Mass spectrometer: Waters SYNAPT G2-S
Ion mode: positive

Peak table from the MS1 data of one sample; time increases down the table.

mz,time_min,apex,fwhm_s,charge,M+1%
152.974,0.13,2.0e2,23,-,-
168.978,0.13,9.1e1,10,-,-
179.059,0.17,4.4e2,29,-,-
184.987,0.17,2.6e2,5,-,-
111.086,0.17,2.2e2,13,-,-
189.934,0.19,2.0e2,22,-,-
154.977,0.21,2.9e2,15,-,-
192.156,0.25,3.0e2,11,-,-
190.942,0.25,2.2e2,8,-,-
140.969,0.25,1.4e2,6,-,-
190.931,0.29,4.6e2,15,-,-
125.957,0.29,2.6e2,11,-,-
172.129,0.29,2.4e2,10,-,-
313.905,0.29,1.5e2,7,-,-
198.902,0.29,1.4e2,12,-,-
98.963,0.31,3.3e2,13,-,-
309.941,0.31,1.6e2,8,-,-
112.961,0.33,2.7e2,11,-,-
121.965,0.33,1.4e2,12,-,-
114.959,0.35,4.7e2,16,-,-
280.873,0.35,3.4e2,22,-,-
209.979,0.35,3.2e2,11,-,-
154.963,0.35,2.4e2,22,-,-
143.034,0.35,1.7e2,11,-,-
96.965,0.35,1.3e2,7,-,-
168.924,0.35,1.3e2,13,-,-
133.060,0.37,2.6e2,15,-,-
241.881,0.37,2.2e2,13,-,-
347.818,0.37,2.0e2,18,-,-
219.172,0.37,1.8e2,12,-,-
127.950,0.39,2.9e2,8,-,-
219.894,0.39,2.7e2,23,-,-
232.943,0.39,2.2e2,21,-,-
217.103,0.39,2.1e2,8,-,-
97.984,0.39,2.1e2,10,-,-
218.924,0.39,2.1e2,12,-,-
105.947,0.39,1.7e2,13,-,-
166.957,0.39,1.4e2,12,-,-
118.080,0.41,2.7e2,19,-,-
112.964,0.41,2.6e2,23,-,-
194.001,0.41,2.0e2,17,-,-
181.982,0.41,1.9e2,14,-,-
236.939,0.41,1.6e2,13,-,-
138.958,0.47,2.0e2,24,-,-
235.167,0.50,2.7e2,13,-,-
195.999,0.50,1.1e2,8,-,-
156.037,0.51,6.3e2,13,-,-
140.992,0.51,4.5e2,8,-,-
136.068,0.51,3.6e2,11,-,-
192.159,0.51,2.5e2,12,-,-
186.896,0.51,2.4e2,15,-,-
186.182,0.51,2.4e2,6,-,-
172.128,0.51,2.0e2,11,-,-
90.968,0.51,1.5e2,12,-,-
201.934,0.51,8.8e1,12,-,-
100.925,0.53,3.4e2,26,-,-
78.978,0.53,1.5e2,26,-,-
194.114,0.55,4.9e2,16,-,-
192.945,0.55,3.6e2,6,-,-
140.997,0.55,3.4e2,23,-,-
170.974,0.57,6.0e2,9,-,-
177.943,0.59,3.9e2,25,-,-
142.961,0.59,2.5e2,25,-,-
184.881,0.59,2.4e2,12,-,-
179.102,0.59,1.7e2,7,-,-
160.959,0.59,1.7e2,25,-,-
115.972,0.59,1.2e2,12,-,-
208.907,0.59,1.0e2,11,-,-
209.925,0.61,3.2e2,16,-,-
88.975,0.61,2.6e2,12,-,-
186.936,0.61,2.5e2,15,-,-
183.109,0.63,2.9e2,14,-,-
138.965,0.63,2.8e2,10,-,-
262.858,0.63,1.2e2,9,-,-
122.054,0.68,2.8e2,17,-,-
251.019,0.68,1.7e2,16,-,-
155.968,0.68,1.6e2,11,-,-
217.103,0.70,2.9e2,12,-,-
141.930,0.70,2.5e2,10,-,-
93.967,0.70,2.2e2,30,-,-
105.027,0.72,3.6e2,18,-,-
136.069,0.72,1.4e2,10,-,-
189.933,0.74,2.0e2,15,-,-
240.883,0.76,1.5e2,14,-,-
138.960,0.78,3.2e2,14,-,-
172.971,0.78,3.0e2,17,-,-
213.884,0.78,2.7e2,16,-,-
158.968,0.78,2.1e2,9,-,-
170.973,0.80,5.9e2,5,-,-
166.953,0.80,3.3e2,33,-,-
226.898,0.80,2.8e2,16,-,-
138.954,0.80,1.8e2,12,-,-
154.985,0.80,1.7e2,28,-,-
111.962,0.82,5.9e2,17,-,-
228.230,0.82,3.0e2,12,-,-
194.949,0.82,2.8e2,8,-,-
307.860,0.82,9.5e1,15,-,-
209.975,0.84,2.2e2,6,-,-
138.984,0.84,2.1e2,22,-,-
86.011,0.84,1.6e2,19,-,-
96.966,0.84,1.6e2,9,-,-
134.936,0.89,4.3e2,10,-,-
330.851,0.89,1.4e2,25,-,-
282.904,0.91,2.2e2,19,-,-
145.029,0.91,2.0e2,11,-,-
154.972,0.91,1.9e2,20,-,-
111.084,0.91,1.6e2,21,-,-
301.078,0.93,1.8e2,12,-,-
138.965,0.95,2.6e2,40,-,-
183.106,0.95,2.5e2,19,-,-
168.948,0.95,1.4e2,21,-,-
102.947,0.95,9.7e1,10,-,-
177.122,0.97,3.8e2,10,-,-
284.236,0.97,3.6e2,15,-,-
154.968,0.97,2.0e2,15,-,-
264.900,0.97,1.5e2,39,-,-
122.054,0.99,2.0e2,34,-,-
268.874,0.99,1.2e2,15,-,-
120.005,1.01,3.0e2,13,-,-
218.865,1.01,3.0e2,16,-,-
133.058,1.01,3.0e2,9,-,-
176.980,1.01,2.9e2,42,-,-
116.023,1.01,1.9e2,11,-,-
173.926,1.01,1.4e2,22,-,-
161.007,1.03,4.6e2,10,-,-
155.969,1.03,3.6e2,7,-,-
413.274,1.03,2.0e2,20,-,-
193.915,1.03,9.2e1,8,-,-
114.960,1.05,6.3e2,7,-,-
140.955,1.05,5.3e2,9,-,-
127.974,1.05,5.1e2,12,-,-
112.963,1.05,4.9e2,12,-,-
142.956,1.05,4.5e2,25,-,-
102.007,1.05,4.3e2,9,-,-
127.949,1.05,3.5e2,17,-,-
200.143,1.05,3.0e2,10,-,-
145.950,1.05,2.7e2,10,-,-
70.935,1.05,2.4e2,13,-,-
212.915,1.05,1.9e2,9,-,-
159.963,1.05,1.8e2,13,-,-
260.933,1.05,1.8e2,19,-,-
126.966,1.10,3.7e2,61,-,-
179.102,1.10,1.5e2,13,-,-
187.122,1.10,1.4e2,9,-,-
111.962,1.12,5.1e2,8,-,-
192.155,1.12,3.8e2,14,-,-
124.950,1.12,2.3e2,23,-,-
267.897,1.12,1.7e2,9,-,-
99.962,1.14,4.4e2,15,-,-
98.964,1.14,3.9e2,19,-,-
191.912,1.14,2.6e2,18,-,-
184.881,1.14,2.6e2,18,-,-
149.018,1.16,4.0e2,25,-,-
240.881,1.16,2.9e2,12,-,-
170.092,1.16,2.6e2,9,-,-
133.922,1.16,2.5e2,16,-,-
223.903,1.16,2.0e2,19,-,-
280.873,1.18,5.1e2,6,-,-
157.997,1.18,1.7e2,18,-,-
178.904,1.18,1.7e2,25,-,-
250.118,1.18,1.4e2,12,-,-
229.138,1.20,4.3e2,25,-,-
162.932,1.20,2.6e2,18,-,-
163.033,1.20,2.3e2,16,-,-
158.969,1.20,2.1e2,20,-,-
234.930,1.20,1.6e2,8,-,-
114.940,1.20,1.5e2,27,-,-
114.957,1.22,3.3e2,14,-,-
136.069,1.22,2.0e2,16,-,-
262.859,1.22,1.8e2,18,-,-
170.925,1.22,1.6e2,24,-,-
162.106,1.22,1.4e2,7,-,-
193.926,1.24,5.2e2,27,-,-
144.978,1.24,2.5e2,20,-,-
135.075,1.24,1.6e2,9,-,-
170.973,1.26,7.1e2,24,-,-
184.989,1.26,2.7e2,19,-,-
103.949,1.26,2.1e2,39,-,-
429.247,1.26,1.9e2,11,-,-
105.956,1.31,1.3e2,16,-,-
171.921,1.31,1.2e2,11,-,-
218.862,1.33,1.8e2,12,-,-
170.090,1.33,1.8e2,14,-,-
177.953,1.33,1.5e2,9,-,-
154.977,1.35,3.2e2,11,-,-
133.060,1.35,2.3e2,8,-,-
131.076,1.35,2.2e2,17,-,-
181.928,1.35,1.7e2,15,-,-
192.945,1.35,1.3e2,11,-,-
219.169,1.37,1.8e2,10,-,-
268.910,1.37,1.7e2,8,-,-
126.981,1.39,3.6e2,13,-,-
133.921,1.39,2.6e2,23,-,-
198.936,1.39,2.2e2,11,-,-
155.968,1.39,2.0e2,12,-,-
156.957,1.41,4.4e2,14,-,-
134.935,1.41,2.6e2,13,-,-
177.944,1.41,2.2e2,14,-,-
194.939,1.41,1.5e2,11,-,-
162.932,1.43,2.2e2,23,-,-
207.982,1.43,1.9e2,8,-,-
194.949,1.43,1.8e2,16,-,-
218.865,1.43,1.8e2,13,-,-
86.011,1.43,1.7e2,23,-,-
194.114,1.45,5.8e2,15,-,-
95.967,1.45,4.4e2,17,-,-
260.936,1.45,3.0e2,15,-,-
241.885,1.45,3.0e2,11,-,-
138.958,1.45,1.8e2,11,-,-
179.985,1.46,3.0e2,14,-,-
189.935,1.46,3.0e2,11,-,-
202.891,1.46,1.6e2,8,-,-
146.974,1.46,1.5e2,11,-,-
161.090,1.51,4.7e2,17,-,-
140.955,1.51,3.2e2,9,-,-
124.950,1.51,1.8e2,13,-,-
105.947,1.51,1.8e2,24,-,-
197.127,1.51,1.2e2,12,-,-
145.030,1.52,2.8e2,17,-,-
78.978,1.52,2.6e2,29,-,-
112.964,1.54,2.3e2,18,-,-
160.960,1.54,2.2e2,11,-,-
114.964,1.54,1.1e2,11,-,-
199.177,1.56,3.1e2,5,-,-
170.091,1.58,3.6e2,6,-,-
191.914,1.58,2.6e2,23,-,-
118.082,1.58,2.5e2,12,-,-
136.069,1.58,1.5e2,15,-,-
195.908,1.61,2.8e2,23,-,-
262.860,1.61,1.4e2,23,-,-
114.959,1.63,4.7e2,21,-,-
131.997,1.63,1.3e2,15,-,-
100.950,1.65,5.4e2,32,-,-
136.925,1.65,4.1e2,51,-,-
200.141,1.65,3.2e2,12,-,-
190.931,1.65,3.0e2,11,-,-
219.932,1.65,2.8e2,17,-,-
93.967,1.65,2.1e2,36,-,-
268.912,1.65,1.7e2,12,-,-
191.139,1.67,4.5e2,15,-,-
301.074,1.67,2.4e2,13,-,-
131.077,1.67,1.8e2,17,-,-
88.975,1.67,1.3e2,22,-,-
154.971,1.67,9.5e1,8,-,-
194.950,1.71,1.2e2,10,-,-
121.965,1.71,8.6e1,12,-,-
116.969,1.73,4.0e2,22,-,-
260.935,1.73,2.4e2,20,-,-
130.960,1.75,2.4e2,19,-,-
102.949,1.75,1.8e2,9,-,-
264.899,1.75,1.7e2,11,-,-
125.979,1.77,5.8e2,8,-,-
192.936,1.77,4.4e2,47,-,-
109.962,1.77,3.2e2,14,-,-
195.998,1.77,1.8e2,15,-,-
118.079,1.79,4.9e2,5,-,-
284.235,1.79,2.7e2,16,-,-
238.893,1.79,2.4e2,8,-,-
220.932,1.79,2.3e2,9,-,-
194.936,1.79,1.7e2,14,-,-
157.998,1.79,1.4e2,13,-,-
188.941,1.79,1.1e2,8,-,-
183.961,1.79,1.0e2,13,-,-
103.949,1.81,2.1e2,26,-,-
91.047,1.81,2.0e2,6,-,-
70.934,1.81,1.3e2,10,-,-
142.958,1.82,3.3e2,31,-,-
177.943,1.82,3.0e2,4,-,-
186.935,1.82,1.8e2,18,-,-
155.969,1.82,1.7e2,8,-,-
175.965,1.82,1.3e2,12,-,-
235.167,1.84,2.3e2,15,-,-
88.945,1.84,1.4e2,21,-,-
251.016,1.84,1.2e2,9,-,-
161.007,1.86,5.0e2,20,-,-
140.960,1.86,5.0e2,31,-,-
145.029,1.86,3.0e2,6,-,-
174.122,1.86,2.9e2,18,-,-
191.137,1.86,2.7e2,10,-,-
290.924,1.86,8.1e1,10,-,-
140.997,1.88,4.7e2,9,-,-
268.911,1.88,3.4e2,9,-,-
288.924,1.88,3.2e2,9,-,-
209.976,1.88,2.5e2,13,-,-
124.950,1.88,1.4e2,6,-,-
96.965,1.92,2.3e2,11,-,-
135.982,1.92,2.2e2,10,-,-
202.893,1.92,1.3e2,10,-,-
177.122,1.94,4.0e2,15,-,-
98.965,1.94,3.8e2,11,-,-
143.953,1.94,2.8e2,8,-,-
197.125,1.94,2.4e2,12,-,-
259.852,1.94,1.0e2,14,-,-
166.954,1.96,4.1e2,17,-,-
86.946,1.96,1.3e2,8,-,-
182.980,1.96,1.1e2,18,-,-
172.127,1.98,2.8e2,7,-,-
162.931,1.98,2.7e2,12,-,-
158.091,1.98,2.0e2,16,-,-
116.022,1.98,1.7e2,21,-,-
78.977,1.98,1.5e2,15,-,-
154.981,2.00,1.7e2,12,-,-
429.247,2.00,1.6e2,16,-,-
179.101,2.00,1.3e2,12,-,-
135.075,2.00,1.1e2,12,-,-
154.970,2.00,1.0e2,16,-,-
140.955,2.02,2.8e2,10,-,-
246.862,2.02,1.8e2,11,-,-
131.997,2.02,1.7e2,13,-,-
119.079,2.02,1.3e2,15,-,-
133.058,2.02,1.1e2,20,-,-
126.981,2.04,4.4e2,12,-,-
246.858,2.04,2.8e2,25,-,-
110.003,2.04,2.3e2,15,-,-
204.961,2.04,2.3e2,13,-,-
207.982,2.04,1.9e2,11,-,-
284.239,2.06,3.8e2,8,-,-
122.053,2.08,3.7e2,15,-,-
140.062,2.08,3.0e2,14,-,-
149.016,2.08,2.5e2,10,-,-
182.957,2.12,5.9e2,19,-,-
86.011,2.12,1.8e2,18,-,-
159.963,2.12,1.6e2,10,-,-
219.171,2.14,1.9e2,16,-,-
127.950,2.17,2.6e2,6,-,-
152.974,2.17,2.6e2,7,-,-
126.965,2.17,2.4e2,28,-,-
232.942,2.17,9.1e1,11,-,-
112.964,2.20,3.3e2,20,-,-
145.030,2.20,2.8e2,21,-,-
182.025,2.20,2.2e2,22,-,-
124.950,2.20,1.2e2,14,-,-
99.963,2.21,4.8e2,6,-,-
272.879,2.21,2.4e2,17,-,-
186.936,2.21,1.7e2,16,-,-
102.947,2.21,1.4e2,8,-,-
227.125,2.21,1.3e2,9,-,-
194.113,2.23,6.9e2,12,-,-
184.989,2.23,3.6e2,22,-,-
413.275,2.23,1.8e2,7,-,-
178.904,2.23,1.0e2,8,-,-
156.956,2.24,3.6e2,21,-,-
131.077,2.24,2.7e2,23,-,-
136.916,2.24,1.8e2,14,-,-
191.938,2.26,5.0e2,15,-,-
131.924,2.26,4.7e2,15,-,-
280.097,2.26,2.6e2,38,-,-
168.993,2.26,1.9e2,10,-,-
191.913,2.26,1.8e2,8,-,-
174.926,2.26,1.5e2,15,-,-
95.967,2.28,4.5e2,25,-,-
114.957,2.28,3.7e2,7,-,-
88.975,2.28,1.4e2,11,-,-
176.978,2.30,3.7e2,20,-,-
174.122,2.30,2.1e2,20,-,-
114.977,2.30,1.7e2,13,-,-
174.143,2.34,3.0e2,5,-,-
105.026,2.34,2.9e2,9,-,-
141.929,2.34,2.5e2,48,-,-
284.234,2.34,2.3e2,11,-,-
280.873,2.36,2.7e2,10,-,-
161.088,2.36,2.1e2,19,-,-
168.923,2.36,1.4e2,16,-,-
134.936,2.37,4.8e2,14,-,-
114.999,2.37,2.1e2,24,-,-
145.948,2.37,1.8e2,5,-,-
127.948,2.37,1.3e2,11,-,-
159.112,2.39,2.4e2,12,-,-
155.969,2.41,1.6e2,22,-,-
158.036,2.41,9.7e1,11,-,-
219.172,2.42,2.1e2,14,-,-
235.166,2.42,2.1e2,17,-,-
200.140,2.42,1.7e2,18,-,-
89.064,2.42,1.1e2,9,-,-
298.878,2.42,8.6e1,9,-,-
102.006,2.44,5.3e2,8,-,-
429.248,2.44,1.8e2,30,-,-
163.034,2.44,1.4e2,19,-,-
177.952,2.44,1.3e2,9,-,-
193.926,2.45,5.0e2,14,-,-
189.933,2.45,2.8e2,16,-,-
179.102,2.45,2.8e2,20,-,-
136.071,2.45,2.1e2,15,-,-
148.035,2.45,1.8e2,10,-,-
102.006,2.47,5.7e2,9,-,-
190.934,2.47,3.5e2,13,-,-
131.999,2.47,2.5e2,9,-,-
98.980,2.49,3.1e2,6,-,-
93.968,2.49,1.6e2,9,-,-
209.925,2.49,1.1e2,7,-,-
199.176,2.50,3.4e2,14,-,-
217.103,2.50,2.3e2,17,-,-
159.964,2.55,2.7e2,6,-,-
152.975,2.55,2.1e2,11,-,-
110.002,2.55,1.8e2,11,-,-
192.944,2.57,4.1e2,6,-,-
100.925,2.57,3.4e2,14,-,-
138.958,2.57,3.0e2,23,-,-
141.930,2.59,2.1e2,13,-,-
209.978,2.60,3.8e2,13,-,-
